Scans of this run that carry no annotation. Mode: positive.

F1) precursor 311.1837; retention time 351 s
[97.0618/5 | 109.0921/5 | 123.0620/13 | 137.1259/5 | 139.0900/5 | 153.1155/5 | 155.0406/7 | 181.1242/5 | 193.1650/6 | 195.2245/19 | 213.1393/5 | 223.1919/7 | 237.1285/11 | 251.1557/15 | 253.1355/10 | 255.1539/10 | 265.1865/16 | 275.2728/12 | 279.1383/8 | 283.2430/6 | 293.1508/100 | 294.3287/5]

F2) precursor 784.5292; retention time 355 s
[199.1716/5 | 376.4065/5 | 393.3623/26 | 398.3663/14 | 408.3698/11 | 409.3552/100 | 599.6555/7 | 724.4487/9 | 726.5657/5 | 732.1932/5 | 740.6624/6 | 748.5887/5 | 749.5982/12 | 752.5596/8 | 754.9382/32 | 755.5566/5 | 758.8983/7 | 766.3947/18 | 767.5005/63 | 768.2839/14 | 775.8941/7 | 776.7186/5]

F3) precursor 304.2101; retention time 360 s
[110.0637/3 | 122.8613/4 | 132.1012/7 | 155.9034/4 | 182.1159/6 | 220.1058/4 | 231.9566/4 | 233.1498/35 | 234.1537/73 | 276.1794/11 | 277.1805/100 | 286.1765/5 | 288.2464/4]

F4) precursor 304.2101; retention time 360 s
[97.1238/7 | 99.0852/8 | 109.1087/6 | 113.0730/12 | 123.1390/6 | 125.1550/7 | 127.0820/8 | 139.0713/7 | 141.1223/6 | 169.1549/7 | 211.1208/45 | 231.2311/5 | 233.1291/15 | 234.2903/40 | 237.2787/8 | 251.2032/12 | 259.2846/5 | 269.1605/22 | 276.2026/7 | 277.2262/27 | 286.2168/68 | 287.1306/100]

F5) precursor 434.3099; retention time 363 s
[111.1065/4 | 123.1471/8 | 155.1218/7 | 171.2099/5 | 282.2086/5 | 333.0631/6 | 350.3430/10 | 363.2539/10 | 365.1926/8 | 372.9564/6 | 376.3506/100 | 381.2831/9 | 383.3028/6 | 388.4237/13 | 389.2482/37 | 390.2972/5 | 392.2912/4 | 399.2335/25 | 402.2877/7 | 406.0668/4 | 416.3718/47 | 417.3105/25]

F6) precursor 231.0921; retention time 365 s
[87.0295/2 | 105.1338/9 | 107.1312/4 | 124.1589/7 | 135.1334/26 | 137.0665/4 | 149.1591/27 | 156.1821/5 | 159.0799/8 | 161.1531/17 | 171.1417/11 | 173.1792/22 | 175.0751/100 | 185.1992/16 | 187.1913/14 | 189.1525/53 | 195.2086/4 | 199.0493/3 | 201.0435/4 | 203.1783/100 | 213.2096/81 | 214.2115/40]

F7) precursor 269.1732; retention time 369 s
[95.0849/10 | 109.1006/19 | 113.0592/9 | 121.1003/9 | 123.0799/29 | 123.1162/21 | 137.0956/22 | 137.1324/8 | 138.1271/15 | 139.0745/8 | 149.1322/10 | 163.1475/9 | 165.1627/8 | 191.1421/13 | 193.1582/9 | 195.1371/100 | 205.1575/10 | 209.1530/18 | 223.1684/22 | 233.1515/39 | 251.1630/37 | 251.1995/33]

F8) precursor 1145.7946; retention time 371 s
[433.0950/7 | 473.3589/7 | 484.3679/8 | 513.6516/13 | 521.7755/19 | 554.4561/5 | 713.7043/8 | 727.7471/9 | 801.8525/16 | 908.2828/11 | 1026.5546/8 | 1042.4860/8 | 1058.1625/7 | 1085.5344/19 | 1092.8071/8 | 1119.3033/44 | 1127.7784/18 | 1128.6078/41 | 1129.2522/16 | 1145.7930/100]

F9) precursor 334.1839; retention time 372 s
[97.0520/7 | 101.0594/8 | 113.1236/8 | 115.1351/9 | 139.1005/4 | 167.1339/5 | 169.2109/7 | 171.2066/7 | 250.1165/29 | 251.1057/17 | 260.2664/7 | 264.1692/6 | 274.2539/5 | 275.2859/4 | 278.1404/4 | 288.1996/6 | 289.2634/6 | 292.1944/6 | 299.1777/4 | 306.2392/7 | 316.2450/100 | 317.1666/20]

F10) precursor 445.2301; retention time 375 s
[137.0745/15 | 179.1577/16 | 181.1849/18 | 195.1159/23 | 197.1033/16 | 239.2213/27 | 253.2014/20 | 255.2300/71 | 269.1050/26 | 295.1965/42 | 313.2569/55 | 327.2139/21 | 329.2682/52 | 369.2645/15 | 371.2340/64 | 385.3020/83 | 387.2769/34 | 413.3204/20 | 415.3422/40 | 427.3303/100 | 428.2496/77 | 429.1840/38]

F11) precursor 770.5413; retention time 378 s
[378.3813/8 | 393.3688/22 | 394.3149/60 | 395.3118/93 | 398.3849/7 | 441.2719/5 | 485.4234/8 | 486.3311/19 | 487.3446/5 | 499.3967/6 | 707.4570/5 | 709.4616/5 | 711.5626/6 | 725.4817/5 | 735.4968/23 | 739.1024/9 | 740.2415/21 | 741.3429/14 | 752.2357/19 | 753.2800/100 | 761.7357/14 | 762.5257/6]

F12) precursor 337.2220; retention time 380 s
[123.1634/5 | 137.1084/4 | 149.1167/3 | 179.1834/4 | 195.1653/4 | 209.1666/4 | 220.8771/3 | 223.0931/3 | 235.1398/4 | 249.1886/4 | 253.2148/7 | 263.1476/5 | 267.2432/7 | 277.1899/7 | 279.1723/11 | 291.1732/9 | 292.2688/15 | 293.1942/4 | 301.2271/11 | 309.3571/4 | 319.2144/100 | 320.2102/95]

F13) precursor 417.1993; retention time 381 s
[119.1013/10 | 255.2028/10 | 265.2272/21 | 285.2081/10 | 287.1577/9 | 313.3078/15 | 315.2548/10 | 343.3108/8 | 357.2231/15 | 358.3640/12 | 359.3013/11 | 361.2641/16 | 370.2456/12 | 371.2584/12 | 372.1875/25 | 381.2227/12 | 382.2536/24 | 385.2000/12 | 387.1945/8 | 389.3771/10 | 399.2887/100 | 400.2343/44]

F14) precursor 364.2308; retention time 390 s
[123.0798/2 | 123.1172/4 | 140.1428/100 | 149.0593/3 | 209.1507/10 | 224.1861/12 | 250.2013/4 | 251.1962/4 | 280.1642/10 | 290.2357/2 | 292.2019/5 | 306.2123/2 | 308.1956/12 | 317.2082/3 | 318.2083/2 | 346.2474/51]

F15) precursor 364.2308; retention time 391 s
[99.1100/3 | 123.0637/4 | 140.1114/21 | 224.2710/7 | 225.2095/4 | 251.2166/4 | 252.2217/4 | 280.1752/3 | 290.2557/4 | 291.2910/3 | 292.2457/10 | 294.2325/3 | 304.3172/4 | 306.3079/7 | 308.1343/11 | 318.1645/6 | 319.2553/8 | 328.1772/3 | 329.3171/5 | 332.3116/4 | 346.2869/100 | 347.1744/23]

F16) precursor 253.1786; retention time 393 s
[109.1004/15 | 111.0796/10 | 113.0592/12 | 121.1006/12 | 123.0798/16 | 125.0955/21 | 135.0798/9 | 135.1159/9 | 137.0955/20 | 149.0589/19 | 149.1320/19 | 159.1161/10 | 164.0825/22 | 175.1475/15 | 177.1266/23 | 193.1577/24 | 195.1370/18 | 207.1733/10 | 217.1579/36 | 221.1161/14 | 235.1683/39 | 253.1766/100]

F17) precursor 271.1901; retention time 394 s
[97.1020/3 | 113.1546/14 | 123.1297/3 | 125.0982/10 | 147.0149/3 | 149.1707/3 | 158.0959/3 | 169.2016/5 | 171.1567/8 | 197.2187/6 | 207.2556/3 | 210.9839/7 | 213.1187/4 | 215.1239/5 | 217.2484/5 | 225.1632/22 | 227.1671/3 | 229.1530/8 | 235.1854/19 | 243.1905/5 | 253.1917/100 | 254.1935/64]

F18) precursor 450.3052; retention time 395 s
[123.1540/4 | 139.1453/2 | 157.0358/3 | 338.3235/2 | 366.2617/4 | 369.2702/4 | 376.3343/9 | 377.2954/22 | 387.3266/7 | 391.3922/3 | 392.2883/33 | 393.1579/30 | 394.1162/100 | 395.2233/4 | 399.2874/2 | 404.6991/3 | 405.3557/4 | 414.3982/2 | 415.2482/8 | 418.2644/2 | 432.3879/24 | 433.2616/44]

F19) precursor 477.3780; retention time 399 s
[102.1367/100 | 209.1158/3 | 364.2706/3 | 365.3053/3 | 376.2730/11 | 377.2947/7 | 419.2973/3 | 421.1283/3 | 459.3392/11 | 460.2705/6 | 468.4449/4]

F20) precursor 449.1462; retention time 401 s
[91.0538/3 | 123.0800/4 | 123.1166/5 | 140.1427/28 | 147.1170/5 | 149.0587/3 | 181.0968/4 | 221.1137/3 | 233.1506/3 | 260.9912/25 | 337.0211/8 | 354.1901/12 | 376.2577/100 | 386.2435/4 | 391.2367/3 | 392.1393/4 | 393.0808/11 | 393.1188/3 | 404.2844/5 | 419.2975/3 | 431.3021/3 | 449.1424/14]

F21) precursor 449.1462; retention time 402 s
[123.0959/3 | 140.1123/2 | 277.2303/2 | 337.3052/3 | 344.2620/2 | 362.3473/4 | 373.3689/3 | 376.2764/69 | 386.3141/2 | 389.3638/4 | 391.2741/9 | 393.0414/100 | 403.3305/3 | 404.2343/5 | 413.2773/3 | 414.2925/3 | 419.2556/3 | 421.3919/2 | 430.4388/5 | 431.3287/27 | 432.2845/11]

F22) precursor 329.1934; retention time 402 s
[98.9835/100 | 149.0591/5 | 174.9914/23 | 176.9884/10 | 188.0907/2 | 195.1371/8 | 207.0899/3 | 228.1210/4 | 245.0843/2 | 252.9970/3 | 255.1196/6 | 311.1556/4]

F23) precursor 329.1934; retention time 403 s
[149.1050/6 | 175.0574/9 | 177.0238/7 | 200.1772/4 | 201.1740/6 | 207.1768/4 | 213.1612/5 | 250.9630/51 | 253.0102/100 | 255.1491/13 | 256.2166/4 | 269.0821/9 | 271.2736/6 | 273.1945/6 | 283.2015/8 | 287.1613/5 | 293.2684/6 | 294.1978/6 | 297.1825/5 | 301.2564/4 | 311.1725/68 | 312.2415/14]

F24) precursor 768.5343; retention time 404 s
[292.2606/8 | 293.2678/5 | 374.3767/3 | 375.4107/7 | 376.2871/36 | 377.3561/9 | 392.2895/66 | 393.3183/100 | 415.3035/3 | 467.3066/9 | 509.9197/3 | 584.0447/3 | 585.5721/3 | 669.5256/5 | 670.6728/3 | 698.6762/3 | 707.6257/3 | 738.5558/3 | 744.7829/3 | 750.0640/7 | 751.0421/15 | 751.6541/37]

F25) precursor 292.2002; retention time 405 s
[113.0897/4 | 141.0459/4 | 149.1680/4 | 150.1651/4 | 170.2089/7 | 179.1599/7 | 180.1108/6 | 192.2073/3 | 209.1272/100 | 210.0998/37 | 218.2200/8 | 219.2075/8 | 221.1702/5 | 222.1322/6 | 234.1856/10 | 235.1970/11 | 236.1197/19 | 246.2296/5 | 256.2800/8 | 260.2471/5 | 274.2162/60 | 275.2078/46]

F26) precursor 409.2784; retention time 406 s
[123.0460/3 | 292.2082/4 | 293.2123/11 | 309.2531/3 | 333.3494/2 | 349.2689/3 | 361.3115/2 | 391.2625/17 | 392.2915/100 | 392.9174/5]

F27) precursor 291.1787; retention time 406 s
[109.1397/4 | 123.1510/7 | 137.0889/4 | 149.1220/13 | 151.1851/5 | 169.1611/16 | 179.0022/25 | 189.1304/4 | 207.2463/5 | 209.1051/11 | 214.9947/3 | 217.1933/4 | 221.1712/18 | 231.1521/9 | 233.1199/12 | 235.0735/100 | 245.2083/11 | 249.1974/8 | 255.2316/8 | 263.2150/7 | 273.1829/75 | 274.1512/11]

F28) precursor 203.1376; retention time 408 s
[74.1036/100 | 112.0710/10 | 119.1163/2 | 123.1628/8 | 133.1205/7 | 135.1350/2 | 140.1362/16 | 147.1696/3 | 155.1218/88 | 156.1827/3 | 157.1468/7 | 159.0371/3 | 161.0998/28 | 170.1498/15 | 175.1193/20 | 185.2112/20]

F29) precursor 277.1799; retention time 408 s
[123.0942/4 | 137.0829/5 | 149.0848/11 | 155.1044/19 | 165.1056/6 | 177.1237/3 | 179.1373/2 | 181.1959/3 | 189.1836/2 | 191.1753/2 | 193.0975/6 | 203.0854/10 | 205.1102/3 | 217.0773/7 | 219.1412/9 | 221.1233/100 | 231.1397/7 | 235.1648/4 | 241.1349/3 | 245.2055/3 | 249.1445/11 | 259.1769/88]

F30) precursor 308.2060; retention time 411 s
[109.1224/7 | 115.1130/5 | 123.0777/8 | 151.1996/5 | 161.1000/4 | 181.0988/5 | 193.1984/7 | 195.1425/14 | 207.1358/9 | 208.1245/7 | 221.1286/55 | 225.2396/6 | 235.2705/7 | 249.1350/12 | 251.1618/16 | 253.1210/77 | 263.2170/11 | 273.2263/17 | 277.1321/44 | 281.2919/6 | 291.2206/100 | 292.2030/5]

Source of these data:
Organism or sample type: Homo sapiens
MS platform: LTQ Orbitrap Velos
Sample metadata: extract: MPLEx chloroform phase (lipids); method: lipidomics, positive mode, HSS T3 column, LTQ Orbitrap Velos; treatment: icMERS-CoV infection; material: primary human microvascular endothelial cells; time: 48 h
Title: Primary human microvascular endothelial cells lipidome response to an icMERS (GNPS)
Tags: omics, lipidomics, MERS-CoV
Accession: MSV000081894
